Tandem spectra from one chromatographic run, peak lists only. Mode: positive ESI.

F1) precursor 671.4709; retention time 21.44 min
Intense [> 25 %]: 671.4715
Faint [≤ 5 %]: 309.2793, 311.2953

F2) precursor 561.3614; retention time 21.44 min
Intense [> 25 %]: 561.3618
Moderate [5–25 %]: 561.3969

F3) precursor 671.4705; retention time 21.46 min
Intense [> 25 %]: 671.4712
Faint [≤ 5 %]: 309.2798, 310.2835, 311.2951

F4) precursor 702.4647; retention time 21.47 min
Intense [> 25 %]: 702.4722
Moderate [5–25 %]: 420.2166, 421.2193
Faint [≤ 5 %]: 422.2169, 671.4691, 671.9707

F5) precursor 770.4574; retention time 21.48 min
Intense [> 25 %]: 702.4716, 703.4745
Moderate [5–25 %]: 420.2167, 704.4747
Faint [≤ 5 %]: 421.2186, 705.4752

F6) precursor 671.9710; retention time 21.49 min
Intense [> 25 %]: 671.9737
Faint [≤ 5 %]: 311.2962

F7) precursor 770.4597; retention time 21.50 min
Intense [> 25 %]: 702.4728, 703.4762
Moderate [5–25 %]: 420.2160, 704.4756
Faint [≤ 5 %]: 421.2170

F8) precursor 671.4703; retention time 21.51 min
Intense [> 25 %]: 671.4715
Faint [≤ 5 %]: 309.2792, 311.2941

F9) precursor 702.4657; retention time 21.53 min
Intense [> 25 %]: 702.4731
Moderate [5–25 %]: 420.2163, 421.2198
Faint [≤ 5 %]: 226.9510, 671.4716, 671.9723

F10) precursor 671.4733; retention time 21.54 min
Intense [> 25 %]: 671.4715
Faint [≤ 5 %]: 309.2798, 311.2946

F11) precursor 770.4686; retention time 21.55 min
Intense [> 25 %]: 702.4717, 703.4747
Moderate [5–25 %]: 420.2166, 704.4744
Faint [≤ 5 %]: 226.9515, 705.4771

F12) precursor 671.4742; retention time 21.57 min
Intense [> 25 %]: 671.4715
Faint [≤ 5 %]: 309.2784, 311.2959

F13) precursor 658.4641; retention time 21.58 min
Intense [> 25 %]: 138.0226, 156.0330, 376.2529, 394.2621, 658.4634
Moderate [5–25 %]: 377.2563, 395.2669, 420.2788
Faint [≤ 5 %]: 421.2839

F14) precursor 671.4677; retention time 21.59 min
Intense [> 25 %]: 671.4717
Faint [≤ 5 %]: 309.2797, 311.2944

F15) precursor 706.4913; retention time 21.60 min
Intense [> 25 %]: 671.4720, 704.4753, 706.4926
Moderate [5–25 %]: 422.2148, 671.9740, 672.4769

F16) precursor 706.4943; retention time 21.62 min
Intense [> 25 %]: 704.4766, 706.4932
Moderate [5–25 %]: 671.4719, 671.9742, 672.4769
Faint [≤ 5 %]: 421.2184, 422.2149

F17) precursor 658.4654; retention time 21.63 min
Intense [> 25 %]: 156.0332, 376.2526, 394.2629, 658.4642
Moderate [5–25 %]: 138.0227, 420.2786
Faint [≤ 5 %]: 157.0350

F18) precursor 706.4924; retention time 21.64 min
Intense [> 25 %]: 704.4764, 706.4932
Moderate [5–25 %]: 671.4729, 671.9730, 672.4728
Faint [≤ 5 %]: 421.2209

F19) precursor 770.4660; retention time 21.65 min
Intense [> 25 %]: 702.4720, 703.4749
Moderate [5–25 %]: 420.2172, 704.4750
Faint [≤ 5 %]: 226.9521, 705.4827

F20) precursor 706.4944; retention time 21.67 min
Intense [> 25 %]: 704.4752, 706.4926
Moderate [5–25 %]: 671.4709, 671.9729
Faint [≤ 5 %]: 309.2794, 422.2147, 672.4778

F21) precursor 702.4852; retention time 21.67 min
Intense [> 25 %]: 420.2160
Moderate [5–25 %]: 226.9527, 421.2190, 671.4724, 671.9753
Faint [≤ 5 %]: 309.2806, 337.3116

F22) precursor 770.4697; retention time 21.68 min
Intense [> 25 %]: 702.4730, 703.4761
Moderate [5–25 %]: 420.2161, 704.4768
Faint [≤ 5 %]: 226.9524, 421.2212

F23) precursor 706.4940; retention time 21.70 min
Intense [> 25 %]: 706.4924
Moderate [5–25 %]: 671.4732, 671.9738, 704.4760
Faint [≤ 5 %]: 176.1074, 672.4736, 703.4768

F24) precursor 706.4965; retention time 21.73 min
Intense [> 25 %]: 706.4927
Moderate [5–25 %]: 704.4749
Faint [≤ 5 %]: 421.2194, 422.2141, 671.4717, 671.9724

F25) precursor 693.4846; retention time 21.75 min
Intense [> 25 %]: 693.4852
Faint [≤ 5 %]: 692.4771

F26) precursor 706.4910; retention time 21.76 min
Intense [> 25 %]: 706.4936
Moderate [5–25 %]: 704.4798
Faint [≤ 5 %]: 421.2184, 671.4720, 671.9757

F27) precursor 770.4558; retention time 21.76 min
Intense [> 25 %]: 702.4745, 703.4772
Moderate [5–25 %]: 420.2175, 704.4759
Faint [≤ 5 %]: 226.9518, 421.2188

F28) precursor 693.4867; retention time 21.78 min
Intense [> 25 %]: 693.4852
Faint [≤ 5 %]: 693.4443

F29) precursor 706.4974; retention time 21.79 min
Intense [> 25 %]: 706.4929
Moderate [5–25 %]: 704.4739
Faint [≤ 5 %]: 176.1071, 422.2163, 442.2596

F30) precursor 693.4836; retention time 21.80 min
Intense [> 25 %]: 693.4847
Faint [≤ 5 %]: 692.4732

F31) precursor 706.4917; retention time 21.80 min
Intense [> 25 %]: 706.4929
Moderate [5–25 %]: 704.4760
Faint [≤ 5 %]: 176.1073, 422.2175, 671.9742

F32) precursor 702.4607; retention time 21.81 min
Intense [> 25 %]: 420.2161
Moderate [5–25 %]: 226.9522, 421.2189

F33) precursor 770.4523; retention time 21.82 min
Intense [> 25 %]: 702.4720, 703.4768
Moderate [5–25 %]: 420.2171, 704.4779
Faint [≤ 5 %]: 226.9516, 705.4725

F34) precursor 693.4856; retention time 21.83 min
Intense [> 25 %]: 693.4842
Faint [≤ 5 %]: 309.2805, 311.2957

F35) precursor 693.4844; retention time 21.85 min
Intense [> 25 %]: 693.4847
Faint [≤ 5 %]: 309.2803, 311.2954

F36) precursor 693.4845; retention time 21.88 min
Intense [> 25 %]: 693.4844
Faint [≤ 5 %]: 309.2806, 311.2955

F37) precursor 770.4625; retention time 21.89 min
Intense [> 25 %]: 702.4727, 703.4748
Moderate [5–25 %]: 420.2179, 704.4752
Faint [≤ 5 %]: 90.9770, 226.9519, 421.2217, 705.4771

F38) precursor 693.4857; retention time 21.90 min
Intense [> 25 %]: 693.4850
Faint [≤ 5 %]: 309.2801, 311.2949, 312.2999

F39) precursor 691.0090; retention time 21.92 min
Intense [> 25 %]: 309.2797, 311.2953

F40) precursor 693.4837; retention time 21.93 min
Intense [> 25 %]: 693.4851
Faint [≤ 5 %]: 309.2798, 311.2955

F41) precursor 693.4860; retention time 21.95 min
Intense [> 25 %]: 693.4848
Faint [≤ 5 %]: 309.2810, 310.2852, 311.2962

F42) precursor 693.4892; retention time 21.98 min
Intense [> 25 %]: 693.4854
Faint [≤ 5 %]: 309.2806, 311.2950, 312.2986

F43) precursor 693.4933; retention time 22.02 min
Intense [> 25 %]: 693.4852
Faint [≤ 5 %]: 309.2791, 311.2942

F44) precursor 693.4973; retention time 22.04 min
Intense [> 25 %]: 309.2796, 311.2962

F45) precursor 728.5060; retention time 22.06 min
Intense [> 25 %]: 693.4850, 728.5032
Moderate [5–25 %]: 446.2331, 693.9868, 694.4839, 694.9933

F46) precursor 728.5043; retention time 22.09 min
Intense [> 25 %]: 728.5045
Moderate [5–25 %]: 446.2308, 693.4839, 693.9861, 694.4874

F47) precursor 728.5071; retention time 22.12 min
Intense [> 25 %]: 728.5050
Moderate [5–25 %]: 693.4842, 693.9850
Faint [≤ 5 %]: 446.2341, 694.4905

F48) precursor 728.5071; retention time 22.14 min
Intense [> 25 %]: 728.5054
Moderate [5–25 %]: 693.4873, 693.9883
Faint [≤ 5 %]: 694.4882

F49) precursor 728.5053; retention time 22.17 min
Intense [> 25 %]: 728.5060
Faint [≤ 5 %]: 446.2316, 693.4855, 693.9896

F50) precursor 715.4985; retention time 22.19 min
Intense [> 25 %]: 715.4982

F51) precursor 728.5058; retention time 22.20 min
Intense [> 25 %]: 728.5042
Faint [≤ 5 %]: 309.2801, 446.2325

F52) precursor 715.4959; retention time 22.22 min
Intense [> 25 %]: 715.4975

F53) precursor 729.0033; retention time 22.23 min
Intense [> 25 %]: 729.0066
Faint [≤ 5 %]: 446.2318

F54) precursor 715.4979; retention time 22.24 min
Intense [> 25 %]: 715.4976
Faint [≤ 5 %]: 311.2942

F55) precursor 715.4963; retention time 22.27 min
Intense [> 25 %]: 715.4979
Faint [≤ 5 %]: 309.2809, 311.2954

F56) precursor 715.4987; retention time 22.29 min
Intense [> 25 %]: 715.4980
Faint [≤ 5 %]: 265.9633, 309.2803, 311.2955, 713.5169

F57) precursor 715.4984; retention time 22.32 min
Intense [> 25 %]: 715.4982
Faint [≤ 5 %]: 309.2803, 311.2946, 713.5175

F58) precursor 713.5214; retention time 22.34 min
Intense [> 25 %]: 309.2806, 311.2961, 713.5221

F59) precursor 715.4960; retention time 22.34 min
Intense [> 25 %]: 715.4976
Faint [≤ 5 %]: 309.2784, 311.2940

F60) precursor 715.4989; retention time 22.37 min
Intense [> 25 %]: 715.4977
Faint [≤ 5 %]: 309.2798, 311.2946

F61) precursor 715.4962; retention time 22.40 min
Intense [> 25 %]: 715.4982
Faint [≤ 5 %]: 309.2796, 311.2939

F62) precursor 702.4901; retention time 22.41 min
Intense [> 25 %]: 90.9767, 226.9521, 362.9273, 420.2161
Moderate [5–25 %]: 158.9644, 294.9396, 421.2181, 430.9135

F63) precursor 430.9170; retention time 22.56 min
Intense [> 25 %]: 90.9769, 158.9650, 226.9527, 429.3213
Faint [≤ 5 %]: 227.9561

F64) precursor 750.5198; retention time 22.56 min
Intense [> 25 %]: 750.5204
Moderate [5–25 %]: 694.5959

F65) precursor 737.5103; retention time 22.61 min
Intense [> 25 %]: 737.5109
Moderate [5–25 %]: 90.9765, 226.9519
Faint [≤ 5 %]: 158.9651, 265.9629, 311.2950

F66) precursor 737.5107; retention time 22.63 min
Intense [> 25 %]: 737.5121
Moderate [5–25 %]: 226.9527

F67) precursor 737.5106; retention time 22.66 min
Intense [> 25 %]: 737.5107
Moderate [5–25 %]: 226.9520
Faint [≤ 5 %]: 90.9768

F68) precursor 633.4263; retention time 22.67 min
Intense [> 25 %]: 90.9770, 226.9522, 362.9277, 633.4264
Moderate [5–25 %]: 158.9648, 294.9410, 430.9157

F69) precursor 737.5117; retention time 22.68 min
Intense [> 25 %]: 737.5104
Faint [≤ 5 %]: 90.9768, 226.9516, 311.2948, 362.9288

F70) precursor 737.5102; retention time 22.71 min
Intense [> 25 %]: 737.5106
Moderate [5–25 %]: 226.9523
Faint [≤ 5 %]: 90.9768, 309.2795, 311.2933

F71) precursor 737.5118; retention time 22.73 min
Intense [> 25 %]: 737.5109
Moderate [5–25 %]: 226.9521
Faint [≤ 5 %]: 90.9769, 158.9651, 309.2791, 362.9274

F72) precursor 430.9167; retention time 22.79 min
Intense [> 25 %]: 90.9768, 158.9646, 226.9523, 429.3194
Faint [≤ 5 %]: 227.9552

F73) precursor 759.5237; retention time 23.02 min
Intense [> 25 %]: 759.5237

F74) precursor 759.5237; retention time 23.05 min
Intense [> 25 %]: 759.5245
Faint [≤ 5 %]: 226.9520

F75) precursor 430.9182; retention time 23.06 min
Intense [> 25 %]: 90.9768, 158.9646, 226.9521
Moderate [5–25 %]: 429.3192
Faint [≤ 5 %]: 227.9557

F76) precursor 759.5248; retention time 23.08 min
Intense [> 25 %]: 759.5251
Faint [≤ 5 %]: 226.9520

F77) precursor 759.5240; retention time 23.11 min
Intense [> 25 %]: 759.5246
Faint [≤ 5 %]: 226.9524, 309.2793

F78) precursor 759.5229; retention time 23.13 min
Intense [> 25 %]: 759.5248
Faint [≤ 5 %]: 226.9521

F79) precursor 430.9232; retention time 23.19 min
Intense [> 25 %]: 90.9769, 158.9644, 226.9526
Moderate [5–25 %]: 429.3195
Faint [≤ 5 %]: 227.9552

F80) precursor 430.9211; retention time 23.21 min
Intense [> 25 %]: 90.9771, 158.9649, 226.9522
Moderate [5–25 %]: 227.9568, 429.3211

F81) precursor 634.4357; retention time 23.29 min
Intense [> 25 %]: 90.9766, 226.9519, 362.9271, 634.4335
Moderate [5–25 %]: 158.9645, 294.9398, 430.9146
Faint [≤ 5 %]: 227.9551

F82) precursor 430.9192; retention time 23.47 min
Intense [> 25 %]: 90.9768, 158.9643, 226.9521
Moderate [5–25 %]: 429.3193
Faint [≤ 5 %]: 227.9552

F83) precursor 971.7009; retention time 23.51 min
Intense [> 25 %]: 971.7019
Moderate [5–25 %]: 90.9770, 158.9647, 226.9516, 362.9283, 420.2175, 430.9146, 702.4716
Faint [≤ 5 %]: 498.9035

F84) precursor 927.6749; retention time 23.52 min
Intense [> 25 %]: 927.6761
Moderate [5–25 %]: 90.9766, 226.9520

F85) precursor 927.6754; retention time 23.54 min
Intense [> 25 %]: 927.6743
Moderate [5–25 %]: 226.9521
Faint [≤ 5 %]: 90.9773, 158.9651

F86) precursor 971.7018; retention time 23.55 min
Intense [> 25 %]: 971.7021
Moderate [5–25 %]: 90.9768, 158.9643, 226.9520, 362.9269, 420.2150, 430.9155, 498.9029, 702.4709

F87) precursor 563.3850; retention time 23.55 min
Intense [> 25 %]: 226.9520, 563.3848
Moderate [5–25 %]: 90.9771, 362.9283, 561.3983

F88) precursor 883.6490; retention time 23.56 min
Intense [> 25 %]: 883.6486

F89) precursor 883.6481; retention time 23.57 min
Intense [> 25 %]: 883.6506
Faint [≤ 5 %]: 226.9522

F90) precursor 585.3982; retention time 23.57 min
Intense [> 25 %]: 585.3995
Faint [≤ 5 %]: 90.9771, 226.9512

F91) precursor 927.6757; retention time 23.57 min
Intense [> 25 %]: 927.6745
Moderate [5–25 %]: 226.9513, 265.9634
Faint [≤ 5 %]: 90.9766

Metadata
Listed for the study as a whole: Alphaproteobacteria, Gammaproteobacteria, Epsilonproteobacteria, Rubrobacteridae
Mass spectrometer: maXis
Extract: acetone extract of biomass
Material: bacterial cells
Method: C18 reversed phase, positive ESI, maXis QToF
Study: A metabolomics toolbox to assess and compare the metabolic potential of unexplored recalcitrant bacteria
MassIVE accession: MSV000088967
